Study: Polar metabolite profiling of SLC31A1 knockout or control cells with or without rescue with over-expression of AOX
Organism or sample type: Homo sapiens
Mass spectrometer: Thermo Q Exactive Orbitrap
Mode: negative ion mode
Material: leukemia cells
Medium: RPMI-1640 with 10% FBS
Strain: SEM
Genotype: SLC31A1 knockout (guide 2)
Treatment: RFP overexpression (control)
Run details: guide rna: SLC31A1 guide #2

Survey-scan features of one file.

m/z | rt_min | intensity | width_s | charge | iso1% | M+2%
878.216 | 17.87 | 3.2e5 | 16 | - | - | -
944.029 | 17.87 | 2.9e5 | 10 | - | - | -
163.015 | 17.87 | 2.5e5 | 23 | - | - | -
860.722 | 17.87 | 2.4e5 | 10 | - | - | -
683.779 | 17.87 | 2.3e5 | 7 | - | - | -
101.989 | 17.87 | 1.9e5 | 28 | - | - | -
246.981 | 17.87 | 1.3e5 | 11 | - | - | -
73.978 | 17.87 | 1.3e5 | 12 | - | - | -
527.331 | 17.87 | 1.2e5 | 9 | - | - | -
222.927 | 17.87 | 1.1e5 | 10 | - | - | -
73.978 | 17.87 | 9.6e4 | 13 | - | - | -
285.990 | 17.87 | 8.7e4 | 7 | - | - | -
312.915 | 17.89 | 1.1e6 | 23 | - | - | -
580.814 | 17.89 | 1.9e5 | 6 | - | - | -
228.909 | 17.89 | 1.8e5 | 25 | - | - | -
228.913 | 17.89 | 1.5e5 | 27 | - | - | -
667.288 | 17.89 | 8.8e4 | 7 | - | - | -
140.978 | 17.90 | 1.4e6 | 37 | - | - | -
453.851 | 17.90 | 1.2e6 | 21 | - | - | -
206.950 | 17.90 | 1.1e6 | 32 | - | - | -
82.975 | 17.90 | 8.7e5 | 23 | - | - | -
163.994 | 17.90 | 6.4e5 | 31 | - | - | -
686.282 | 17.90 | 5.6e5 | 18 | 2 | 65 | -
91.640 | 17.90 | 3.6e5 | 18 | - | - | -
150.963 | 17.90 | 3.4e5 | 31 | - | - | -
124.972 | 17.90 | 3.1e5 | 35 | - | - | -
228.947 | 17.90 | 2.1e5 | 19 | - | - | -
165.974 | 17.90 | 2.0e5 | 18 | - | - | -
951.196 | 17.90 | 1.8e5 | 7 | - | - | -
931.196 | 17.90 | 1.7e5 | 15 | - | - | -
270.961 | 17.90 | 1.6e5 | 7 | - | - | -
646.791 | 17.90 | 1.3e5 | 23 | - | - | -
586.819 | 17.90 | 1.2e5 | 8 | - | - | -
76.200 | 17.90 | 1.1e5 | 7 | - | - | -
87.974 | 17.90 | 1.0e5 | 13 | - | - | -
179.057 | 17.90 | 9.8e4 | 12 | - | - | -
305.920 | 17.90 | 9.7e4 | 9 | - | - | -
72.535 | 17.90 | 9.3e4 | 15 | - | - | -
547.828 | 17.92 | 5.5e5 | 22 | - | - | -
613.302 | 17.92 | 4.3e5 | 19 | 1 | 31 | -
228.956 | 17.92 | 1.7e5 | 29 | - | - | -
540.820 | 17.92 | 6.9e4 | 13 | - | - | -
482.872 | 17.92 | 1.5e6 | 23 | 1 | 12 | -
96.988 | 17.92 | 1.4e6 | 35 | - | - | -
184.968 | 17.92 | 1.4e6 | 37 | - | - | -
877.714 | 17.92 | 9.5e5 | 25 | 1 | 21 | -
507.836 | 17.92 | 8.8e5 | 22 | 1 | 45 | -
296.920 | 17.92 | 8.3e5 | 25 | - | - | -
362.892 | 17.92 | 8.3e5 | 25 | - | - | -
526.829 | 17.92 | 8.0e5 | 9 | - | - | -
296.908 | 17.92 | 7.0e5 | 26 | - | - | -
402.885 | 17.92 | 6.8e5 | 13 | - | - | -
983.679 | 17.92 | 6.5e5 | 16 | - | - | -
124.002 | 17.92 | 6.4e5 | 18 | - | - | -
654.791 | 17.92 | 6.4e5 | 5 | - | - | -
522.864 | 17.92 | 6.1e5 | 23 | - | - | -
560.318 | 17.92 | 5.9e5 | 15 | 2 | 49 | -
732.096 | 17.92 | 5.6e5 | 10 | - | - | -
789.409 | 17.92 | 5.6e5 | 22 | - | - | -
754.089 | 17.92 | 5.3e5 | 25 | - | - | -
408.884 | 17.92 | 5.3e5 | 5 | - | - | -
719.267 | 17.92 | 5.3e5 | 20 | - | - | -
190.944 | 17.92 | 4.5e5 | 29 | - | - | -
286.891 | 17.92 | 4.4e5 | 20 | - | - | -
99.006 | 17.92 | 3.8e5 | 23 | - | - | -
932.700 | 17.92 | 3.6e5 | 13 | - | - | -
673.800 | 17.92 | 3.3e5 | 16 | - | - | -
420.865 | 17.92 | 3.1e5 | 6 | - | - | -
156.955 | 17.92 | 3.1e5 | 18 | - | - | -
845.231 | 17.92 | 3.0e5 | 9 | - | - | -
760.760 | 17.92 | 2.8e5 | 16 | - | - | -
225.969 | 17.92 | 2.7e5 | 8 | - | - | -
79.865 | 17.92 | 2.7e5 | 10 | - | - | -
898.213 | 17.92 | 2.4e5 | 9 | - | - | -
620.816 | 17.92 | 2.2e5 | 12 | - | - | -
590.816 | 17.92 | 1.9e5 | 6 | - | - | -
103.413 | 17.92 | 1.7e5 | 10 | - | - | -
694.804 | 17.92 | 1.7e5 | 9 | - | - | -
600.818 | 17.92 | 1.6e5 | 18 | - | - | -
220.919 | 17.92 | 1.6e5 | 9 | - | - | -
645.294 | 17.92 | 1.5e5 | 10 | - | - | -
354.861 | 17.92 | 1.5e5 | 13 | - | - | -
257.922 | 17.92 | 1.5e5 | 9 | - | - | -
288.888 | 17.92 | 1.4e5 | 20 | - | - | -
387.879 | 17.92 | 1.3e5 | 12 | - | - | -
70.313 | 17.92 | 1.3e5 | 10 | - | - | -
498.819 | 17.92 | 1.3e5 | 16 | - | - | -
162.902 | 17.92 | 1.2e5 | 10 | - | - | -
478.858 | 17.92 | 1.1e5 | 27 | - | - | -
231.943 | 17.92 | 1.0e5 | 18 | - | - | -
350.871 | 17.92 | 8.3e4 | 7 | - | - | -
262.919 | 17.92 | 7.0e4 | 12 | - | - | -
574.822 | 17.94 | 1.4e5 | 26 | - | - | -
648.121 | 17.94 | 8.4e4 | 18 | - | - | -
417.863 | 17.94 | 8.1e4 | 16 | - | - | -
164.978 | 17.95 | 1.2e6 | 29 | - | - | -
190.955 | 17.95 | 1.2e6 | 29 | - | - | -
256.927 | 17.95 | 1.1e6 | 26 | - | - | -
613.804 | 17.95 | 1.1e6 | 20 | - | - | -
348.889 | 17.95 | 9.1e5 | 22 | - | - | -
402.872 | 17.95 | 8.9e5 | 23 | 1 | 19 | -
368.885 | 17.95 | 8.6e5 | 20 | - | - | -
802.744 | 17.95 | 8.4e5 | 25 | - | - | -
480.853 | 17.95 | 8.3e5 | 22 | - | - | -
189.943 | 17.95 | 7.5e5 | 29 | - | - | -
838.064 | 17.95 | 6.8e5 | 22 | - | - | -
633.298 | 17.95 | 6.5e5 | 12 | 2 | 55 | -
825.232 | 17.95 | 5.0e5 | 15 | - | - | -
666.785 | 17.95 | 4.7e5 | 13 | - | - | -
683.444 | 17.95 | 4.4e5 | 17 | - | - | -
895.374 | 17.95 | 4.1e5 | 13 | - | - | -
706.785 | 17.95 | 3.4e5 | 13 | - | - | -
185.976 | 17.95 | 3.4e5 | 29 | - | - | -
792.747 | 17.95 | 3.1e5 | 15 | - | - | -
628.832 | 17.95 | 2.6e5 | 13 | - | - | -
696.776 | 17.95 | 2.6e5 | 16 | - | - | -
363.887 | 17.95 | 2.4e5 | 5 | - | - | -
122.973 | 17.95 | 2.1e5 | 25 | - | - | -
191.951 | 17.95 | 1.9e5 | 28 | - | - | -
182.989 | 17.95 | 1.8e5 | 31 | - | - | -
838.398 | 17.95 | 1.6e5 | 15 | - | - | -
84.991 | 17.95 | 1.3e5 | 40 | - | - | -
687.283 | 17.95 | 1.2e5 | 7 | - | - | -
141.017 | 17.95 | 1.2e5 | 9 | - | - | -
100.219 | 17.95 | 1.2e5 | 23 | - | - | -
229.966 | 17.95 | 1.2e5 | 6 | - | - | -
392.939 | 17.95 | 9.1e4 | 4 | - | - | -
408.857 | 17.95 | 7.6e4 | 4 | - | - | -
399.885 | 17.96 | 1.4e6 | 23 | - | - | -
227.948 | 17.96 | 1.3e6 | 24 | 1 | 13 | -
465.857 | 17.96 | 1.0e6 | 18 | - | - | -
277.925 | 17.96 | 1.0e6 | 28 | - | - | -
244.963 | 17.96 | 4.5e5 | 26 | - | - | -
375.923 | 17.96 | 4.5e5 | 25 | - | - | -
468.856 | 17.96 | 4.3e5 | 23 | - | - | -
588.837 | 17.96 | 4.0e5 | 22 | - | - | -
243.980 | 17.96 | 3.4e5 | 20 | - | - | -
548.829 | 17.96 | 2.8e5 | 19 | - | - | -
567.832 | 17.96 | 2.6e5 | 12 | - | - | -
315.402 | 17.96 | 2.1e5 | 15 | - | - | -
692.787 | 17.96 | 2.0e5 | 21 | - | - | -
449.862 | 17.96 | 1.9e5 | 20 | - | - | -
294.932 | 17.96 | 1.2e5 | 26 | - | - | -
383.890 | 17.96 | 1.2e5 | 20 | - | - | -
908.713 | 17.97 | 1.2e6 | 20 | - | - | -
272.922 | 17.97 | 1.1e6 | 19 | - | - | -
897.710 | 17.97 | 1.1e6 | 19 | - | - | -
864.725 | 17.97 | 7.9e5 | 19 | - | - | -
505.849 | 17.97 | 5.8e5 | 9 | - | - | -
767.420 | 17.97 | 5.6e5 | 22 | - | - | -
147.963 | 17.97 | 4.8e5 | 35 | - | - | -
873.384 | 17.97 | 3.9e5 | 20 | - | - | -
772.251 | 17.97 | 3.8e5 | 23 | 2 | 103 | -
334.876 | 17.97 | 3.6e5 | 26 | - | - | -
297.915 | 17.97 | 2.3e5 | 16 | - | - | -
718.273 | 17.97 | 2.0e5 | 7 | - | - | -
698.278 | 17.97 | 1.8e5 | 6 | - | - | -
335.398 | 17.97 | 1.7e5 | 16 | - | - | -
571.822 | 17.97 | 1.7e5 | 19 | - | - | -
182.924 | 17.97 | 1.6e5 | 25 | - | - | -
100.002 | 17.97 | 1.4e5 | 13 | - | - | -
355.903 | 17.97 | 1.4e5 | 4 | - | - | -
335.931 | 17.97 | 1.1e5 | 20 | - | - | -
285.990 | 17.97 | 8.8e4 | 12 | - | - | -
394.853 | 17.97 | 7.5e4 | 12 | - | - | -
441.865 | 17.99 | 1.1e6 | 24 | - | - | -
666.283 | 17.99 | 6.4e5 | 21 | - | - | -
343.897 | 17.99 | 6.2e5 | 23 | - | - | -
950.694 | 17.99 | 6.0e5 | 25 | - | - | -
442.866 | 17.99 | 5.9e5 | 24 | - | - | -
792.247 | 17.99 | 5.2e5 | 15 | - | - | -
237.932 | 17.99 | 5.2e5 | 18 | - | - | -
739.263 | 17.99 | 5.0e5 | 16 | - | - | -
295.406 | 17.99 | 5.0e5 | 19 | - | - | -
970.690 | 17.99 | 4.9e5 | 23 | - | - | -
481.888 | 17.99 | 3.2e5 | 19 | - | - | -
489.854 | 17.99 | 3.0e5 | 12 | - | - | -
211.953 | 17.99 | 2.0e5 | 29 | - | - | -
228.841 | 17.99 | 2.0e5 | 11 | - | - | -
103.413 | 17.99 | 1.7e5 | 7 | - | - | -
860.388 | 17.99 | 1.6e5 | 9 | - | - | -
138.999 | 17.99 | 1.5e5 | 26 | - | - | -
555.826 | 17.99 | 1.4e5 | 16 | - | - | -
102.990 | 17.99 | 1.3e5 | 29 | - | - | -
351.963 | 17.99 | 1.2e5 | 12 | - | - | -
70.313 | 17.99 | 1.2e5 | 6 | - | - | -
334.735 | 17.99 | 1.2e5 | 14 | - | - | -
294.770 | 17.99 | 1.1e5 | 9 | - | - | -
122.932 | 17.99 | 1.1e5 | 23 | - | - | -
369.386 | 17.99 | 8.0e4 | 9 | - | - | -
454.352 | 18.01 | 1.8e5 | 18 | 2 | 59 | -
484.851 | 18.02 | 7.0e5 | 18 | - | - | -
124.002 | 18.02 | 4.8e5 | 21 | - | - | -
580.314 | 18.02 | 2.2e5 | 22 | - | - | -
402.373 | 18.02 | 1.6e5 | 4 | - | - | -
909.715 | 18.02 | 1.6e5 | 15 | 1 | 71 | -
434.857 | 18.02 | 8.6e4 | 3 | - | - | -
230.926 | 18.02 | 7.5e4 | 7 | - | - | -
812.750 | 18.04 | 2.2e5 | 12 | - | - | -
388.888 | 18.04 | 1.9e5 | 20 | - | - | -
228.917 | 18.04 | 1.6e5 | 7 | - | - | -
315.902 | 18.04 | 8.6e4 | 4 | - | - | -
73.727 | 18.04 | 7.4e4 | 9 | - | - | -
138.020 | 18.07 | 1.2e6 | 18 | - | - | -
171.961 | 18.07 | 7.6e5 | 31 | - | - | -
168.962 | 18.07 | 2.0e5 | 35 | - | - | -
767.753 | 18.07 | 2.0e5 | 7 | - | - | -
898.211 | 18.07 | 1.7e5 | 6 | - | - | -
123.004 | 18.07 | 1.0e5 | 19 | - | - | -
98.025 | 18.07 | 1.0e5 | 6 | - | - | -
412.887 | 18.07 | 9.8e4 | 29 | - | - | -
469.852 | 18.07 | 8.8e4 | 6 | - | - | -
228.014 | 18.07 | 7.1e4 | 18 | - | - | -
188.931 | 18.09 | 2.0e5 | 7 | - | - | -
601.807 | 18.09 | 7.9e4 | 6 | - | - | -
81.991 | 18.12 | 1.3e5 | 10 | - | - | -
315.902 | 18.12 | 1.0e5 | 4 | - | - | -
103.028 | 18.14 | 9.5e4 | 22 | - | - | -
286.974 | 18.14 | 7.5e4 | 6 | - | - | -
246.930 | 18.14 | 6.6e4 | 15 | - | - | -
772.748 | 18.17 | 1.4e5 | 9 | - | - | -
808.064 | 18.17 | 1.4e5 | 9 | - | - | -
266.929 | 18.17 | 1.3e5 | 40 | - | - | -
200.958 | 18.17 | 1.1e5 | 21 | - | - | -
640.783 | 18.19 | 2.2e5 | 10 | - | - | -
621.788 | 18.19 | 7.1e4 | 4 | - | - | -
568.804 | 18.19 | 6.9e4 | 6 | - | - | -
641.284 | 18.19 | 6.9e4 | 7 | - | - | -
746.748 | 18.21 | 2.5e5 | 9 | - | - | -
127.004 | 18.21 | 2.3e5 | 6 | - | - | -
832.716 | 18.21 | 2.0e5 | 7 | - | - | -
779.736 | 18.21 | 1.7e5 | 9 | - | - | -
905.696 | 18.21 | 1.2e5 | 10 | - | - | -
830.053 | 18.21 | 1.0e5 | 6 | - | - | -
885.700 | 18.21 | 9.1e4 | 9 | - | - | -
843.388 | 18.21 | 9.0e4 | 7 | - | - | -
180.958 | 18.21 | 8.0e4 | 6 | - | - | -
620.787 | 18.23 | 2.5e5 | 9 | - | - | -
693.767 | 18.23 | 2.2e5 | 8 | 1 | 21 | -
408.856 | 18.24 | 8.7e5 | 10 | 1 | 11 | -
375.869 | 18.24 | 7.1e5 | 11 | 1 | 9 | -
562.801 | 18.24 | 5.6e5 | 12 | - | - | -
840.707 | 18.24 | 4.6e5 | 10 | - | - | -
726.752 | 18.24 | 3.1e5 | 7 | - | - | -
673.771 | 18.24 | 2.9e5 | 9 | - | - | -
946.672 | 18.24 | 2.4e5 | 12 | - | - | -
799.731 | 18.24 | 1.7e5 | 9 | - | - | -
668.766 | 18.24 | 1.7e5 | 11 | 1 | 18 | 20
587.799 | 18.24 | 1.3e5 | 10 | - | - | -
852.717 | 18.24 | 1.2e5 | 9 | - | - | -
356.375 | 18.24 | 1.2e5 | 7 | - | - | -
188.931 | 18.24 | 1.0e5 | 9 | - | - | -
924.683 | 18.24 | 7.9e4 | 6 | - | - | -
409.358 | 18.26 | 8.7e4 | 13 | - | - | -
355.873 | 18.26 | 8.8e5 | 11 | 1 | 10 | -
522.806 | 18.26 | 8.0e5 | 13 | 1 | 8 | -
628.774 | 18.26 | 7.1e5 | 9 | 1 | 12 | 7
734.739 | 18.26 | 4.3e5 | 9 | - | - | -
567.802 | 18.26 | 1.9e5 | 9 | - | - | -
461.838 | 18.26 | 1.4e5 | 12 | - | - | -
325.925 | 18.26 | 1.3e5 | 12 | - | - | -
701.753 | 18.26 | 1.2e5 | 7 | - | - | -
774.733 | 18.26 | 8.5e4 | 9 | - | - | -
938.679 | 18.26 | 7.1e4 | 6 | - | - | -
456.835 | 18.28 | 1.5e6 | 12 | 1 | 6 | -
648.770 | 18.28 | 1.4e5 | 8 | 1 | 40 | -
681.757 | 18.29 | 1.7e5 | 7 | 1 | 23 | -
162.967 | 18.29 | 1.5e5 | 9 | - | - | -
762.725 | 18.29 | 1.4e5 | 6 | - | - | -
962.645 | 18.29 | 1.3e5 | 6 | - | - | -
754.737 | 18.29 | 1.1e5 | 6 | - | - | -
469.825 | 18.29 | 1.0e5 | 5 | 1 | 29 | -
595.786 | 18.29 | 9.1e4 | 6 | - | - | -
500.825 | 18.29 | 9.1e4 | 8 | - | - | -
112.988 | 18.29 | 7.7e4 | 6 | - | - | -
848.693 | 18.29 | 7.3e4 | 6 | - | - | -
383.857 | 18.31 | 2.6e5 | 7 | 1 | 26 | -
326.909 | 18.31 | 1.8e5 | 16 | - | - | -
392.882 | 18.31 | 1.5e5 | 10 | - | - | -
432.874 | 18.31 | 1.3e5 | 10 | - | - | -
636.761 | 18.31 | 1.3e5 | 7 | 1 | 25 | -
689.744 | 18.31 | 1.3e5 | 5 | - | - | -
415.859 | 18.31 | 1.0e5 | 13 | - | - | -
603.773 | 18.31 | 9.6e4 | 6 | 1 | 47 | -
498.846 | 18.31 | 7.9e4 | 11 | - | - | -
72.970 | 18.31 | 7.1e5 | 6 | - | - | -
286.917 | 18.31 | 3.4e5 | 15 | - | - | -
363.861 | 18.31 | 2.9e5 | 12 | 1 | 32 | -
856.681 | 18.31 | 2.6e5 | 7 | - | - | -
750.715 | 18.31 | 2.3e5 | 11 | - | - | -
309.894 | 18.31 | 1.9e5 | 15 | - | - | -
742.723 | 18.31 | 1.2e5 | 6 | - | - | -
575.790 | 18.31 | 1.1e5 | 6 | - | - | -
656.756 | 18.31 | 1.0e5 | 6 | 1 | 61 | -
709.740 | 18.31 | 9.2e4 | 8 | - | - | -
540.779 | 18.31 | 8.9e4 | 12 | - | - | -
717.727 | 18.31 | 8.3e4 | 9 | - | - | -
293.899 | 18.31 | 7.4e4 | 15 | - | - | -
524.805 | 18.31 | 6.8e4 | 13 | - | - | -
257.982 | 18.33 | 6.3e5 | 3 | - | - | -
306.986 | 18.33 | 3.8e5 | 3 | 1 | 15 | -
578.775 | 18.33 | 2.8e5 | 11 | 1 | 7 | 17
364.992 | 18.33 | 1.1e5 | 3 | - | - | -
583.776 | 18.33 | 7.2e4 | 8 | - | - | -
664.744 | 18.33 | 6.7e4 | 9 | 1 | 39 | -
644.748 | 18.34 | 4.3e5 | 9 | 1 | 22 | 11
127.004 | 18.34 | 2.5e5 | 18 | - | - | -
872.654 | 18.34 | 1.9e5 | 9 | - | - | -
978.619 | 18.34 | 9.5e4 | 9 | - | - | -
705.718 | 18.34 | 9.3e4 | 8 | - | - | -
697.732 | 18.34 | 9.2e4 | 7 | 1 | 37 | -
684.742 | 18.34 | 7.9e4 | 11 | - | - | -
516.798 | 18.34 | 7.6e4 | 10 | - | - | -
477.811 | 18.34 | 7.4e4 | 8 | - | - | -
725.714 | 18.34 | 6.8e4 | 6 | - | - | -
472.809 | 18.36 | 7.4e5 | 12 | 1 | 6 | 14
538.780 | 18.36 | 4.7e5 | 14 | 1 | 6 | -
284.899 | 18.36 | 3.9e5 | 15 | - | - | -
424.830 | 18.36 | 2.5e5 | 14 | 1 | 23 | -
285.933 | 18.36 | 2.0e5 | 17 | - | - | -
206.912 | 18.36 | 6.2e5 | 26 | - | - | -
180.932 | 18.36 | 3.7e5 | 23 | - | - | -
434.814 | 18.36 | 2.0e5 | 15 | - | - | -
766.689 | 18.36 | 1.8e5 | 12 | - | - | -
888.628 | 18.36 | 1.2e5 | 15 | - | - | -
391.842 | 18.36 | 1.2e5 | 14 | - | - | -
556.754 | 18.36 | 8.2e4 | 22 | - | - | -
700.716 | 18.36 | 7.7e4 | 12 | - | - | -
672.731 | 18.36 | 7.1e4 | 9 | - | - | -
733.701 | 18.36 | 7.1e4 | 8 | - | - | -
652.735 | 18.38 | 9.0e4 | 9 | 1 | 57 | -
660.721 | 18.39 | 2.7e5 | 11 | 1 | 30 | 20
184.930 | 18.39 | 1.9e5 | 26 | - | - | -
371.848 | 18.39 | 1.6e5 | 11 | - | - | -
206.918 | 18.39 | 1.0e5 | 24 | - | - | -
599.750 | 18.39 | 8.9e4 | 8 | - | - | -
619.749 | 18.39 | 8.6e4 | 8 | 1 | 51 | -
493.785 | 18.39 | 8.5e4 | 9 | - | - | -
327.855 | 18.39 | 7.6e4 | 22 | - | - | -
713.705 | 18.39 | 6.9e4 | 9 | - | - | -
627.736 | 18.39 | 6.7e4 | 30 | - | - | -
432.817 | 18.41 | 1.4e6 | 18 | 1 | 7 | -
594.748 | 18.41 | 1.8e5 | 23 | - | - | -
485.798 | 18.41 | 8.6e4 | 8 | 1 | 34 | -
488.783 | 18.41 | 4.6e5 | 20 | - | - | -
554.756 | 18.41 | 4.0e5 | 17 | 1 | 7 | -
328.850 | 18.41 | 3.8e5 | 20 | - | - | -
220.945 | 18.41 | 3.5e5 | 17 | - | - | -
269.901 | 18.41 | 2.4e5 | 16 | - | - | -
180.952 | 18.41 | 2.1e5 | 27 | - | - | -
450.788 | 18.41 | 1.8e5 | 19 | - | - | -
676.697 | 18.41 | 1.7e5 | 22 | - | - | -
342.884 | 18.41 | 1.5e5 | 18 | - | - | -
782.662 | 18.41 | 1.5e5 | 26 | 1 | 34 | -
285.875 | 18.41 | 1.4e5 | 18 | - | - | -
203.930 | 18.41 | 1.3e5 | 26 | - | - | -
610.724 | 18.41 | 1.2e5 | 21 | - | - | -
219.961 | 18.41 | 1.2e5 | 23 | - | - | -
490.781 | 18.41 | 1.1e5 | 18 | - | - | -
272.901 | 18.41 | 1.1e5 | 14 | - | - | -
112.988 | 18.41 | 1.0e5 | 6 | - | - | -
325.868 | 18.41 | 1.0e5 | 18 | - | - | -
206.929 | 18.41 | 9.0e4 | 24 | - | - | -
400.791 | 18.41 | 8.8e4 | 17 | - | - | -
532.772 | 18.41 | 8.6e4 | 14 | - | - | -
431.833 | 18.41 | 7.5e4 | 11 | - | - | -
236.919 | 18.41 | 7.3e4 | 17 | - | - | -
448.790 | 18.44 | 8.3e5 | 20 | - | - | -
382.819 | 18.44 | 8.1e5 | 19 | 1 | 5 | 24
194.908 | 18.44 | 5.5e5 | 20 | - | - | -
205.917 | 18.44 | 1.9e5 | 27 | - | - | -
302.891 | 18.44 | 1.6e5 | 21 | - | - | -
440.804 | 18.44 | 1.5e5 | 24 | - | - | -
288.896 | 18.44 | 1.5e5 | 12 | - | - | -
156.952 | 18.44 | 1.3e5 | 27 | - | - | -
379.835 | 18.44 | 1.2e5 | 13 | 1 | 31 | -
97.984 | 18.44 | 1.2e5 | 26 | - | - | -
300.873 | 18.44 | 7.8e4 | 21 | - | - | -
344.824 | 18.46 | 2.2e5 | 18 | - | - | -
504.756 | 18.46 | 2.2e5 | 19 | - | - | -
161.958 | 18.46 | 4.2e5 | 26 | - | - | -
570.730 | 18.46 | 2.1e5 | 20 | 1 | 11 | 32
141.974 | 18.46 | 1.3e5 | 24 | - | - | -
798.636 | 18.46 | 1.2e5 | 20 | - | - | -
166.937 | 18.46 | 9.1e4 | 21 | - | - | -
626.697 | 18.46 | 7.5e4 | 12 | - | - | -
72.970 | 18.49 | 1.3e6 | 23 | - | - | -
342.826 | 18.49 | 1.0e6 | 18 | - | - | -
198.906 | 18.49 | 6.7e5 | 20 | - | - | -
398.793 | 18.49 | 2.8e5 | 17 | - | - | -
119.002 | 18.49 | 2.2e5 | 24 | - | - | -
278.852 | 18.49 | 2.0e5 | 17 | - | - | -
200.942 | 18.49 | 1.4e5 | 30 | - | - | -
586.704 | 18.49 | 1.3e5 | 15 | - | - | -
466.762 | 18.49 | 1.1e5 | 15 | - | - | -
74.968 | 18.49 | 1.0e5 | 24 | - | - | -
520.730 | 18.49 | 9.1e4 | 14 | - | - | -
920.575 | 18.49 | 8.5e4 | 18 | - | - | -
301.907 | 18.49 | 8.4e4 | 17 | - | - | -
183.935 | 18.49 | 7.7e4 | 26 | - | - | -
